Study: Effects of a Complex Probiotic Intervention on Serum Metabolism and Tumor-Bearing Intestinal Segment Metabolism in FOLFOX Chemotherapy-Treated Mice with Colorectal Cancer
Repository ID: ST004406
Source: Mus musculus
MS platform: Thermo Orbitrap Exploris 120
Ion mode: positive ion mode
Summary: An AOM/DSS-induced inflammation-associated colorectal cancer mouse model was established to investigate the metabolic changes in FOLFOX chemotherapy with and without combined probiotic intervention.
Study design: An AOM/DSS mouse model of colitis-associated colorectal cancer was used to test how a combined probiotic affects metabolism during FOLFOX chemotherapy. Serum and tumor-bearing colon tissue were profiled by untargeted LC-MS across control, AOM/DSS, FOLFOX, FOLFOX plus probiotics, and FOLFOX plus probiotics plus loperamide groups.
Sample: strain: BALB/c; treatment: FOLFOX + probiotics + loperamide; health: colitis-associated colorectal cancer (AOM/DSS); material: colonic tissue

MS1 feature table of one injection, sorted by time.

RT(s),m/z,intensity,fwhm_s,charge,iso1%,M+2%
223,274.187,1.8e6,7,1,14,-
223,189.123,1.8e6,5,-,-,-
223,266.076,1.1e6,3,-,-,-
223,282.050,9.6e5,3,-,-,-
223,360.124,4.8e5,4,-,-,-
223,220.019,4.6e5,3,-,-,-
223,275.134,4.5e5,2,-,-,-
223,344.073,4.1e5,3,-,-,-
224,286.150,8.1e5,3,-,-,-
224,225.100,3.8e5,3,-,-,-
225,453.101,2.6e6,3,1,12,-
225,475.083,1.8e6,2,-,-,-
225,429.062,1.7e6,3,-,-,-
225,254.019,1.5e6,3,-,-,-
225,431.119,1.5e6,2,-,-,-
225,195.003,1.3e6,3,-,-,-
225,497.064,1.0e6,2,-,-,-
225,198.052,9.8e5,3,-,-,-
225,276.001,9.8e5,4,-,-,-
225,385.129,7.6e5,7,-,-,-
225,435.076,5.1e5,3,-,-,-
225,635.325,4.2e5,3,-,-,-
225,445.036,3.4e5,3,-,-,-
225,211.144,2.1e5,4,-,-,-
225,626.094,2.1e5,3,-,-,-
225,159.076,2.5e6,6,-,-,-
225,214.059,1.9e6,5,-,-,-
225,89.055,1.8e6,4,-,-,-
225,153.071,1.8e6,3,-,-,-
225,375.198,1.7e6,3,-,-,-
225,365.105,1.6e6,5,-,-,-
225,107.065,1.0e6,3,-,-,-
225,381.079,7.7e5,3,-,-,-
225,318.167,7.0e5,3,2,27,-
225,149.057,6.7e5,3,-,-,-
225,334.663,6.4e5,3,-,-,-
225,169.058,6.0e5,5,-,-,-
225,401.214,5.9e5,4,-,-,-
225,451.044,4.7e5,3,-,-,-
225,598.098,4.3e5,3,-,-,-
225,190.107,3.8e5,3,-,-,-
225,549.281,3.6e5,4,-,-,-
225,264.143,3.6e5,4,-,-,-
225,333.061,3.5e5,4,-,-,-
225,668.318,3.4e5,3,-,-,-
225,153.077,3.2e5,4,-,-,-
225,323.096,3.0e5,4,-,-,-
225,604.111,2.6e5,3,-,-,-
225,256.093,2.5e5,3,-,-,-
225,357.249,2.4e5,3,-,-,-
225,373.087,2.3e5,4,-,-,-
225,339.076,2.0e5,3,-,-,-
225,460.234,2.0e5,3,-,-,-
225,246.134,2.0e5,4,-,-,-
225,329.156,1.9e5,3,-,-,-
225,388.255,1.9e5,3,-,-,-
225,131.034,1.9e5,3,-,-,-
225,432.257,1.8e5,3,-,-,-
225,115.086,1.8e5,10,-,-,-
225,229.129,1.8e5,5,-,-,-
225,135.060,1.7e5,3,-,-,-
225,232.165,1.6e5,3,-,-,-
225,149.080,1.6e5,5,-,-,-
226,361.059,2.0e6,5,1,12,-
226,198.038,1.9e6,5,-,-,-
226,215.139,1.5e6,3,-,-,-
226,367.073,1.3e6,4,-,-,-
226,170.092,1.3e6,10,1,7,-
226,383.041,1.1e6,5,-,-,-
226,578.305,9.1e5,3,1,26,-
226,219.134,8.3e5,3,-,-,-
226,168.077,7.3e5,10,-,-,-
226,377.034,5.1e5,5,-,-,-
226,185.032,5.0e5,4,-,-,-
226,317.083,4.4e5,4,-,-,-
226,336.705,3.3e5,5,-,-,-
226,339.064,3.2e5,4,-,-,-
226,552.076,3.1e5,4,-,-,-
226,214.012,3.0e5,5,-,-,-
226,558.090,2.4e5,4,-,-,-
226,355.041,1.9e5,5,-,-,-
226,345.078,1.9e5,4,-,-,-
226,189.179,1.7e5,16,-,-,-
226,110.108,1.7e5,6,-,-,-
226,360.150,1.6e5,5,-,-,-
227,225.207,1.3e6,69,-,-,-
227,207.998,9.8e5,5,-,-,-
227,437.126,8.7e5,5,1,17,-
227,213.098,7.9e5,16,-,-,-
227,389.055,7.0e5,4,-,-,-
227,203.139,6.2e5,5,-,-,-
227,284.135,4.8e5,7,-,-,-
227,157.061,4.5e5,3,-,-,-
227,270.119,4.3e5,7,-,-,-
227,399.015,4.2e5,5,-,-,-
227,181.085,3.7e5,3,-,-,-
227,446.236,3.1e5,3,-,-,-
227,371.240,3.0e5,7,-,-,-
227,328.057,2.9e5,7,-,-,-
227,405.028,2.6e5,4,-,-,-
227,257.124,2.2e5,16,-,-,-
227,574.060,2.1e5,4,-,-,-
227,227.034,2.1e5,4,-,-,-
227,127.123,1.8e5,16,-,-,-
227,246.181,1.1e6,3,-,-,-
227,214.006,9.9e5,6,-,-,-
227,284.160,9.7e5,6,1,16,-
227,243.108,8.9e5,5,-,-,-
227,229.980,3.7e5,6,-,-,-
227,203.150,3.4e5,29,-,-,-
227,142.134,3.0e5,12,-,-,-
227,246.145,3.0e5,3,-,-,-
227,311.983,2.1e5,5,-,-,-
227,186.123,1.9e5,12,-,-,-
227,252.033,1.7e5,5,-,-,-
228,276.144,6.9e5,3,-,-,-
228,346.172,5.2e5,4,-,-,-
228,201.087,2.7e5,3,-,-,-
228,234.123,2.6e5,5,-,-,-
228,328.161,2.3e5,3,-,-,-
228,303.177,2.2e5,3,-,-,-
228,288.130,2.1e5,3,-,-,-
228,123.055,1.9e5,51,-,-,-
229,347.043,5.9e5,3,-,-,-
229,369.025,4.1e5,3,-,-,-
229,231.134,3.2e5,4,-,-,-
229,288.228,2.5e5,4,-,-,-
229,385.000,2.2e5,3,-,-,-
229,363.018,2.1e5,3,-,-,-
229,353.058,1.9e5,6,-,-,-
229,145.133,1.7e5,16,-,-,-
229,375.039,1.6e5,5,-,-,-
229,178.008,2.4e6,6,1,4,-
229,355.010,7.6e5,3,-,-,-
229,91.050,6.8e5,15,-,-,-
229,193.982,5.4e5,6,-,-,-
229,245.124,4.0e5,3,-,-,-
229,602.308,2.7e5,5,-,-,-
229,176.066,2.6e5,3,-,-,-
229,147.072,2.4e5,6,-,-,-
229,376.993,2.1e5,3,-,-,-
230,384.115,2.3e6,3,-,-,-
230,134.045,2.0e6,6,1,5,-
230,134.081,1.7e6,3,-,-,-
230,174.087,1.0e6,32,-,-,-
230,314.171,5.6e5,10,1,18,-
230,333.028,5.1e5,5,-,-,-
230,271.165,4.0e5,3,-,-,-
230,88.039,2.8e5,8,-,-,-
230,252.073,2.5e5,3,-,-,-
230,98.060,2.2e5,6,-,-,-
230,534.143,2.2e5,4,-,-,-
230,349.002,1.9e5,4,-,-,-
230,288.166,1.9e5,3,-,-,-
230,370.984,1.9e5,5,-,-,-
231,283.165,1.4e6,3,-,-,-
231,199.990,6.9e5,7,-,-,-
231,178.992,3.7e5,8,-,-,-
231,158.081,3.3e5,3,-,-,-
231,215.964,3.1e5,8,-,-,-
231,357.213,2.5e5,4,-,-,-
231,147.168,1.9e5,15,-,-,-
231,297.967,1.7e5,6,-,-,-
231,331.209,1.3e6,4,1,14,-
231,220.118,1.0e6,4,-,-,-
231,156.102,8.4e5,4,-,-,-
231,162.076,8.4e5,4,-,-,-
231,324.097,7.3e5,3,-,-,-
231,175.108,6.8e5,3,-,-,-
231,352.055,6.7e5,9,-,-,-
231,430.204,4.2e5,4,-,-,-
231,487.262,4.0e5,3,-,-,-
231,374.037,3.4e5,8,-,-,-
231,258.144,3.1e5,4,-,-,-
231,299.160,2.7e5,4,-,-,-
231,303.130,2.6e5,4,-,-,-
231,218.125,2.0e5,3,-,-,-
231,291.076,1.8e5,3,-,-,-
232,361.183,2.8e6,4,1,14,-
232,276.166,1.7e6,6,1,8,-
232,264.060,1.6e6,3,-,-,-
232,219.097,1.3e6,4,-,-,-
232,402.209,5.4e5,4,-,-,-
232,181.028,5.2e5,67,-,-,-
232,107.967,4.7e5,13,-,-,-
232,235.128,3.8e5,6,-,-,-
232,346.047,3.1e5,11,-,-,-
232,295.165,2.5e5,3,-,-,-
232,368.029,1.9e5,10,-,-,-
232,370.052,1.8e5,5,-,-,-
233,89.107,1.5e6,17,1,4,-
233,330.073,1.5e6,11,1,11,-
233,287.171,1.1e6,3,-,-,-
233,276.155,1.0e6,3,-,-,-
233,270.145,5.5e5,13,1,13,-
233,266.123,5.3e5,9,-,-,-
233,129.102,4.5e5,34,-,-,-
233,172.071,2.2e5,5,-,-,-
233,158.092,1.9e5,16,-,-,-
233,348.070,7.1e5,6,1,10,-
